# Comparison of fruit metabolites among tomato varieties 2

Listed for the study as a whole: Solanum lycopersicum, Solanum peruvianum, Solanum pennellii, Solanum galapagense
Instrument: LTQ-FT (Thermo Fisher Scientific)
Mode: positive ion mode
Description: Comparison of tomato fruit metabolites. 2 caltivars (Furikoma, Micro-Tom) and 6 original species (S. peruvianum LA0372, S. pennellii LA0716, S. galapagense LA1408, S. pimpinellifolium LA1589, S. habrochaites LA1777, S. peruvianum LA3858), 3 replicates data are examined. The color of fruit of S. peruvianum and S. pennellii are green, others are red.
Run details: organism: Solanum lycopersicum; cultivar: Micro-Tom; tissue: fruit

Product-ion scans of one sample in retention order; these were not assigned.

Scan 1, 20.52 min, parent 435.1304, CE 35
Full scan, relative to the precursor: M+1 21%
Mass;I
255.203;35
273.088;1000
285.057;39
297.145;70
315.153;119
339.095;135
369.133;239
381.184;103
399.149;133
416.998;818

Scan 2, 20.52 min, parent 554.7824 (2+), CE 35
Mass;I
345.043;297
392.557;272
426.111;367
481.872;427
534.099;520
535.631;283
536.262;327
538.340;311
542.709;438
548.388;1000
575.507;290
690.519;328
691.427;998
703.096;298

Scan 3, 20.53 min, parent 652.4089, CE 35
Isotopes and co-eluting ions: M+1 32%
Mass;I
545.334;71
574.458;113
592.441;1000
634.377;80
635.261;38

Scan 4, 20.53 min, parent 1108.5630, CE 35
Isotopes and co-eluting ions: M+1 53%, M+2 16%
Mass;I
1001.458;30
1030.530;94
1048.446;1000
1090.529;77

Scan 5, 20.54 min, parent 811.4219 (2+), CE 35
Mass;I
666.359;141
680.360;548
722.863;111
727.791;49
736.934;1000
737.924;58
788.292;170
788.936;53
793.673;70
1066.415;72
1164.540;60
1165.516;167
1166.505;39
1222.468;72

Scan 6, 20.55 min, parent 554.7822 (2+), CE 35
Mass;I
379.249;435
429.481;562
457.316;738
473.498;486
482.222;630
491.279;396
494.765;425
536.095;1000
540.429;365
542.756;762
546.189;628
576.144;678
691.336;481
748.239;499

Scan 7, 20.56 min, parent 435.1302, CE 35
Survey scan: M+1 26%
Mass;I
186.980;67
255.202;475
273.050;1000
273.802;108
285.294;91
297.187;86
315.085;87
339.185;577
344.826;60
369.192;364
381.098;105
399.259;420
416.455;947
417.223;723

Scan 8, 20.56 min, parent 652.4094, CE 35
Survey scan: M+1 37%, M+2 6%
Mass;I
545.267;70
574.429;110
592.412;1000
634.384;95

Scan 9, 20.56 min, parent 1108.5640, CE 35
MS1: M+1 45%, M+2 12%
Mass;I
1001.413;32
1030.516;96
1048.432;1000
1090.431;91

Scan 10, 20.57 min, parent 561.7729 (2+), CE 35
Mass;I
399.328;587
432.172;355
474.170;1000
475.113;618
480.957;477
517.186;479
533.516;648
538.506;243
543.115;830
544.246;470
545.111;198
548.606;767
553.414;312
856.545;198

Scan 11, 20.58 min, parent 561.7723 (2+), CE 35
Mass;I
358.114;148
399.479;328
400.395;150
432.094;249
474.263;455
474.960;1000
481.170;179
506.720;162
533.404;678
538.084;357
542.981;383
548.603;330
856.484;221
1034.609;156

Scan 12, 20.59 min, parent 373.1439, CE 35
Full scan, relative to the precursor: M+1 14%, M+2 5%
Mass;I
228.150;50
252.149;424
284.051;1000
355.205;146

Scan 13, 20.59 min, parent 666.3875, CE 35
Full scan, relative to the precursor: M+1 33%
Mass;I
577.281;33
606.346;1000
648.337;84

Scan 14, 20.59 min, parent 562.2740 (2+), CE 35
Mass;I
400.309;212
466.124;221
472.012;208
474.820;316
481.271;255
512.436;155
513.189;141
531.588;172
533.326;472
533.974;269
538.538;163
543.964;532
548.718;1000
549.646;486

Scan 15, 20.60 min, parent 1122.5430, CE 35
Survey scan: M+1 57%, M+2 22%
Mass;I
426.276;42
444.400;269
486.332;36
504.377;51
606.414;104
900.478;36
930.413;127
972.305;49
990.329;56
1062.375;1000
1104.437;242

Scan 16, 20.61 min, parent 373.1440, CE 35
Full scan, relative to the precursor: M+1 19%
Mass;I
228.131;52
252.146;410
284.019;1000
355.134;154

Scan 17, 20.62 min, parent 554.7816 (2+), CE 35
Mass;I
426.487;416
429.617;509
473.724;680
500.320;588
532.704;455
536.226;1000
540.354;956
544.855;448
546.450;484
548.267;498
632.177;708
633.019;587
690.222;561
691.235;681

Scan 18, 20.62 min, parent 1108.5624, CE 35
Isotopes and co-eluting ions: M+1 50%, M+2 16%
Mass;I
1001.246;35
1030.418;83
1048.408;1000
1090.434;77

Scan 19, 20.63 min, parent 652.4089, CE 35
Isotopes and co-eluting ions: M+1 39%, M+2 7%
Mass;I
545.305;56
574.370;112
592.381;1000
634.359;72

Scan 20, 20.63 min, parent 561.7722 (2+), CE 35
Mass;I
252.155;111
286.036;284
329.172;90
420.270;102
430.173;115
431.281;190
432.077;1000
433.050;88
474.730;548
512.583;95
533.336;289
543.201;189
548.069;96
548.778;168

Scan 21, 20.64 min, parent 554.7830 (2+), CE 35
Mass;I
517.956;340
524.854;363
532.957;935
536.281;337
538.539;550
540.278;1000
542.603;907
546.285;424
575.945;521
622.818;367
683.373;330
691.065;314
691.739;468
726.313;321

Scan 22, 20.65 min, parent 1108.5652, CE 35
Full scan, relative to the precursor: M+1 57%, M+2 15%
Mass;I
1030.497;80
1048.445;1000
1090.606;82

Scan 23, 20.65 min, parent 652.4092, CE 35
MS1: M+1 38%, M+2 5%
Mass;I
545.320;59
574.462;122
592.379;1000
634.370;73

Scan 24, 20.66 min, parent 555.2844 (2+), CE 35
Mass;I
394.361;1000
407.311;216
427.228;295
458.790;333
461.705;177
464.979;214
483.248;194
493.944;169
511.302;221
537.463;601
538.255;962
540.261;227
633.460;215
692.652;190

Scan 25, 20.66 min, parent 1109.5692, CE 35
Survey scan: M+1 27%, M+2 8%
Mass;I
1031.470;83
1049.378;1000
1091.559;76

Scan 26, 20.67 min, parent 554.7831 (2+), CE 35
Mass;I
393.169;464
520.085;354
521.058;529
533.320;876
536.453;451
538.350;519
543.312;1000
548.387;499
575.898;498
596.774;499
632.448;430
637.976;357
691.649;899
702.995;592

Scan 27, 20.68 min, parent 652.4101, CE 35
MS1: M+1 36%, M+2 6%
Mass;I
545.272;61
574.402;109
592.376;1000
634.343;76

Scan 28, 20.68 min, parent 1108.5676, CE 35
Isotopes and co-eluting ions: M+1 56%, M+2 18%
Mass;I
1030.429;100
1048.438;1000
1090.506;82

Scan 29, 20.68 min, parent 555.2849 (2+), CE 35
Mass;I
393.315;176
394.410;732
407.297;241
473.769;354
475.242;194
499.580;186
531.372;210
536.922;407
538.068;1000
540.324;335
540.953;190
543.102;500
546.152;178
548.779;203

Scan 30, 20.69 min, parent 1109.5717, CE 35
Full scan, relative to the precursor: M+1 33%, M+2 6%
Mass;I
1031.412;122
1048.894;208
1049.523;1000
1091.411;119

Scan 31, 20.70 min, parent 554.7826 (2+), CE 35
Mass;I
394.801;391
446.521;409
468.966;478
522.888;426
534.653;551
536.911;643
538.391;560
540.244;423
542.405;969
547.253;467
632.293;691
691.355;1000
692.171;771
702.276;406

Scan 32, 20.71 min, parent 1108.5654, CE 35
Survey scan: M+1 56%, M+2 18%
Mass;I
1001.444;32
1030.458;95
1048.455;1000
1090.376;82

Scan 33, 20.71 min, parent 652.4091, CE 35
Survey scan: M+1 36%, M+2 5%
Mass;I
545.284;64
574.375;112
592.372;1000
634.385;74

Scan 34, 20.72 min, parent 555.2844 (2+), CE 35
Mass;I
393.188;235
394.393;463
446.131;264
453.037;241
457.855;226
465.662;236
473.219;388
474.374;227
505.971;300
519.219;303
537.012;907
538.380;1000
543.050;404
577.831;468

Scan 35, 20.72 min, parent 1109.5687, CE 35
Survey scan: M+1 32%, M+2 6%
Mass;I
1030.927;30
1031.643;76
1048.615;150
1049.439;1000
1091.469;71

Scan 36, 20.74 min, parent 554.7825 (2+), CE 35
Mass;I
393.243;356
467.257;459
473.063;510
513.020;336
532.423;716
534.436;341
536.276;702
537.210;429
538.276;377
542.704;474
576.470;356
580.083;505
691.175;1000
733.102;441

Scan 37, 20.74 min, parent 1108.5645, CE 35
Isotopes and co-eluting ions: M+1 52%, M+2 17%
Mass;I
1001.287;38
1030.429;88
1048.440;1000
1090.435;98

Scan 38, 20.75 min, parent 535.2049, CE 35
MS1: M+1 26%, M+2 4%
Mass;I
397.156;139
414.955;58
421.138;77
451.050;52
463.146;96
481.043;122
499.123;1000
516.944;715

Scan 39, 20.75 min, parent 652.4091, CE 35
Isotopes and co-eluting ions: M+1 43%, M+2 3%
Mass;I
545.331;57
574.355;107
592.397;1000
634.318;83

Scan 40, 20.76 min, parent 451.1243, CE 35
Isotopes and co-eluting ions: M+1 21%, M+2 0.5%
Mass;I
289.100;1000

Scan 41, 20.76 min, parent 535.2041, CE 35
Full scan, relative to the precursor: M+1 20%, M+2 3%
Mass;I
397.105;143
414.951;59
421.251;65
451.061;57
463.117;105
481.122;146
499.097;1000
516.953;742

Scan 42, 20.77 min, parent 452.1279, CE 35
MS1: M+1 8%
Mass;I
289.099;452
290.085;1000
434.251;37

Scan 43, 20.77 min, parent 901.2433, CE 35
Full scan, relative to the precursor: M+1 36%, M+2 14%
Mass;I
298.302;273
346.265;1000
556.065;527
573.901;183
675.679;204
701.133;876
738.223;186
739.177;291
831.404;184
840.161;182
841.464;191
860.944;388
865.255;472
882.687;491

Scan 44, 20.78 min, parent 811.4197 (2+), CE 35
Mass;I
666.242;141
666.966;61
680.253;501
680.971;168
722.804;104
723.552;60
736.759;1000
737.496;338
788.593;286
794.256;66
1066.527;68
1164.446;80
1165.579;180
1222.457;81

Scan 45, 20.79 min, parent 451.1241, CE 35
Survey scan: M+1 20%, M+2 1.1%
Mass;I
289.093;1000

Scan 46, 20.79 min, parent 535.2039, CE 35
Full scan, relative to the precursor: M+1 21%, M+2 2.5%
Mass;I
397.121;168
414.948;60
421.209;63
451.090;74
463.035;103
481.060;146
499.096;1000
516.975;855

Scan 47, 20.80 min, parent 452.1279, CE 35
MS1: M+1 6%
Mass;I
289.095;520
290.056;1000
434.203;71

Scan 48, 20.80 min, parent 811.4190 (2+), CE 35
Mass;I
666.411;162
680.214;493
680.992;253
722.782;144
723.492;66
736.723;1000
737.418;494
788.488;273
793.747;143
1066.544;76
1164.636;89
1165.564;195
1166.592;50
1222.655;86

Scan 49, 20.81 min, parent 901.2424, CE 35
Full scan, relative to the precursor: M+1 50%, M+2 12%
Mass;I
308.373;232
346.156;616
552.231;269
623.704;259
675.414;297
747.510;420
756.972;238
772.845;240
834.265;402
840.518;353
853.707;760
868.882;556
883.378;311
885.009;1000

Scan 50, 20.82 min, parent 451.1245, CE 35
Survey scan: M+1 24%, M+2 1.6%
Mass;I
289.056;1000

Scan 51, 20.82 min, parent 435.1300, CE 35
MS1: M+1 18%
Mass;I
273.200;847
297.191;96
315.126;237
339.153;130
369.078;189
381.022;188
399.129;254
416.989;1000

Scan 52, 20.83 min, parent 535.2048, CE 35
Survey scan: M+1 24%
Mass;I
397.011;159
415.098;46
421.175;66
451.136;64
463.113;94
481.051;132
489.108;35
499.076;1000
517.041;761

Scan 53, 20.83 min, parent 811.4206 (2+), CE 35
Mass;I
666.149;84
680.199;398
681.003;127
722.824;97
728.077;48
736.930;1000
737.880;48
788.334;142
789.119;65
793.661;80
1066.473;58
1164.492;60
1165.532;145
1222.510;63

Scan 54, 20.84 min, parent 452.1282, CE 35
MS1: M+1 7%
Mass;I
289.115;649
290.232;1000
309.878;31
391.402;34
416.022;42
434.151;139

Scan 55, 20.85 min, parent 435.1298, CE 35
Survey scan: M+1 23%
Mass;I
273.165;771
297.105;46
315.123;217
339.077;132
368.959;141
381.120;207
399.078;265
417.010;1000

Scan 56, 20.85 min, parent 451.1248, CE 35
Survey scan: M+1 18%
Mass;I
289.120;1000
433.261;66

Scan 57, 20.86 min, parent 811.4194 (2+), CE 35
Mass;I
666.226;109
680.176;419
680.940;171
722.770;92
723.528;52
728.122;62
736.725;1000
737.410;386
788.485;204
793.683;129
1066.482;50
1164.467;66
1165.480;173
1222.510;77

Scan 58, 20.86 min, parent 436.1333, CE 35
Mass;I
273.135;277
274.111;493
290.053;188
307.169;793
315.240;61
316.258;146
340.212;148
361.196;96
370.151;202
381.973;166
386.889;51
391.337;62
400.177;239
418.080;1000

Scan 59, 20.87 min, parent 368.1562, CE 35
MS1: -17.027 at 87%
Mass;I
127.019;201
145.079;105
213.060;126
230.915;870
248.156;538
249.022;1000
266.066;521
314.732;291
324.076;151
327.152;686
333.036;176
345.057;198
350.082;264
351.083;105

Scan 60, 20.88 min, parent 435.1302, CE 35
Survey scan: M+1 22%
Mass;I
273.100;602
297.120;46
315.130;221
339.235;146
369.036;118
381.052;172
399.077;172
417.074;1000

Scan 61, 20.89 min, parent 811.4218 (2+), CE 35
Mass;I
666.183;120
680.273;340
681.003;113
722.766;98
728.047;54
736.914;1000
788.379;160
789.046;53
793.832;99
1066.456;64
1164.546;58
1165.519;133
1166.457;45
1222.490;55

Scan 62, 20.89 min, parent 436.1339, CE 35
Mass;I
161.991;172
195.231;118
224.208;98
273.035;110
274.187;386
290.201;349
307.114;1000
339.901;86
348.824;109
370.062;111
382.156;171
400.171;117
417.354;230
418.144;805

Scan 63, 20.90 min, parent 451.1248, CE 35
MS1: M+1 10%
Mass;I
289.065;1000
387.956;51
432.024;34
433.254;180
441.916;46
442.952;32

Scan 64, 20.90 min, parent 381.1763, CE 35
Mass;I
311.911;315
312.934;1000

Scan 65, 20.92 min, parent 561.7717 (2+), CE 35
Mass;I
313.289;592
381.643;199
400.425;183
459.599;253
471.614;314
474.898;1000
512.836;308
517.431;346
526.115;216
533.465;936
543.096;349
544.417;257
548.763;971
856.522;395

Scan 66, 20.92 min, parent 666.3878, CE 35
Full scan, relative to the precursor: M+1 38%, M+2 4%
Mass;I
519.298;31
577.241;42
606.327;1000
648.346;63

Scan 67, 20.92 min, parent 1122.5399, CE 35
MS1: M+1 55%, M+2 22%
Mass;I
426.378;44
444.372;280
486.311;40
504.392;64
606.422;135
666.318;32
930.403;106
972.496;50
990.371;58
1044.470;31
1062.393;1000
1104.518;169

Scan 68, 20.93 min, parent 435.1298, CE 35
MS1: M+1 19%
Mass;I
255.294;1000
273.188;620
301.074;296
306.023;184
339.299;219
348.818;150
350.212;268
353.693;159
368.973;141
388.699;185
389.333;354
390.937;228
416.243;156
417.226;379

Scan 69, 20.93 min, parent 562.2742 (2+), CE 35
Mass;I
179.043;75
237.196;57
308.175;1000
400.543;91
433.284;54
474.885;208
475.683;61
531.411;92
533.573;170
543.247;56
544.218;227
545.397;123
548.887;550
712.816;60

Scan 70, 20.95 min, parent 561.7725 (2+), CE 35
Mass;I
308.238;384
398.746;157
432.088;177
457.273;146
474.623;1000
525.659;177
531.466;148
533.312;544
543.137;573
544.064;358
547.291;190
548.653;506
630.304;213
856.574;149

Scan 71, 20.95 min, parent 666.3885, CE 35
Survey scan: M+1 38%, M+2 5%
Mass;I
577.258;37
606.318;1000
648.363;54

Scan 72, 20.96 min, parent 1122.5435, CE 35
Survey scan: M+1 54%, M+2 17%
Mass;I
426.280;47
444.351;238
486.350;35
504.386;72
606.281;129
666.398;32
930.431;112
990.303;57
1062.431;1000
1104.371;177

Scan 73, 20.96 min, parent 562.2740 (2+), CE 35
Mass;I
162.088;60
178.959;97
308.159;1000
397.201;66
415.180;60
474.766;131
475.536;69
526.211;154
531.810;85
533.256;129
533.903;215
544.097;222
545.171;65
548.720;197

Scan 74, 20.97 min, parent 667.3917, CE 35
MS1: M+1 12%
Mass;I
578.233;37
607.293;1000
649.509;55

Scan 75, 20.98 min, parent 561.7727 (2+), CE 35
Mass;I
399.185;114
432.189;181
464.897;124
474.515;1000
480.975;142
482.659;155
517.561;130
533.458;380
540.124;146
543.246;372
548.725;211
711.030;129
712.052;186
856.622;146

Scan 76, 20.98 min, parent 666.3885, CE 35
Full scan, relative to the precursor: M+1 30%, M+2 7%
Mass;I
577.134;39
606.320;1000
648.409;56

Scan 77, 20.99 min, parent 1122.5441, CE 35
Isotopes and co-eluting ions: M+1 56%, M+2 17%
Mass;I
426.323;51
444.368;250
504.228;70
606.386;100
930.363;78
990.359;57
1062.443;1000
1104.452;179

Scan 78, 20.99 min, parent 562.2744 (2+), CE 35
Mass;I
179.084;170
308.147;1000
397.352;132
432.718;190
475.211;202
480.790;115
526.128;96
531.212;99
533.607;456
544.087;666
545.245;149
548.782;631
549.538;89
768.050;101

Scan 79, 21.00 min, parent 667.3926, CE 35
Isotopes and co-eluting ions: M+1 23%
Mass;I
578.328;39
607.257;1000
649.352;60

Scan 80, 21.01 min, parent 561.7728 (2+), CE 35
Mass;I
308.142;143
360.127;129
474.403;1000
475.355;184
489.526;216
507.034;130
530.579;150
531.587;185
533.402;700
543.867;193
545.134;181
548.734;497
553.215;134
856.546;245

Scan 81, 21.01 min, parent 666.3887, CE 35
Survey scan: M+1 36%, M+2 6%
Mass;I
577.225;37
606.273;1000
648.354;66

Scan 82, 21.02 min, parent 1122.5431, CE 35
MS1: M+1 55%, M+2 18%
Mass;I
426.357;50
444.367;309
504.265;53
606.383;112
666.326;32
930.386;80
990.296;59
1062.371;1000
1104.425;157

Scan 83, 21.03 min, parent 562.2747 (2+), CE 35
Mass;I
274.191;161
308.084;895
397.168;342
400.216;129
432.463;240
433.293;155
474.583;339
475.415;185
480.836;300
526.208;187
533.506;833
544.133;1000
545.179;963
548.814;861

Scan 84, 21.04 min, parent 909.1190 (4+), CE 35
Mass;I
868.762;571
871.232;437
873.285;699
875.798;955
880.340;947
893.725;527
896.151;529
1067.307;289
1080.469;280
1086.286;421
1163.601;371
1167.407;870
1172.907;667
1173.569;1000

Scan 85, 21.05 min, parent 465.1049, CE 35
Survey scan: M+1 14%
Mass;I
303.092;1000

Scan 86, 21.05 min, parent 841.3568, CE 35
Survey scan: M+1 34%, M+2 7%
Mass;I
464.257;81
490.139;78
522.268;151
626.272;172
629.196;118
643.272;81
647.290;674
652.164;517
670.084;83
679.122;957
684.180;628
791.266;130
809.200;1000
823.179;101

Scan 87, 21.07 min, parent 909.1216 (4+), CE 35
Mass;I
868.801;440
871.725;255
872.953;331
875.588;374
876.314;433
880.339;667
889.397;234
893.782;269
896.091;286
1067.359;236
1086.302;337
1167.225;446
1173.130;1000
1173.872;275

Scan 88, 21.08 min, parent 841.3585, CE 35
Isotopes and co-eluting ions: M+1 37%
Mass;I
490.046;99
522.154;112
626.205;179
629.175;119
643.145;79
647.202;688
652.155;515
669.965;69
679.212;841
684.217;583
773.312;73
791.156;103
809.203;1000
823.231;68

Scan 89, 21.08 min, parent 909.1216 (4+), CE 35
Mass;I
864.210;153
868.706;258
871.343;325
872.934;478
875.516;371
880.030;394
891.786;179
893.366;391
895.979;217
1067.284;225
1086.576;282
1167.053;515
1172.601;298
1173.302;1000

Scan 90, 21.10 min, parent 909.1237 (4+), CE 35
Mass;I
864.577;331
868.913;522
871.490;813
873.523;469
875.827;815
880.305;1000
893.728;580
896.116;538
1067.518;336
1080.533;309
1086.358;544
1167.462;493
1172.899;789
1173.656;840

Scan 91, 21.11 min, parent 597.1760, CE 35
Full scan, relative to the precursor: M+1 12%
Mass;I
287.103;1000
288.087;781
289.079;935
433.001;32
434.991;32
448.942;65
450.022;111
451.037;291
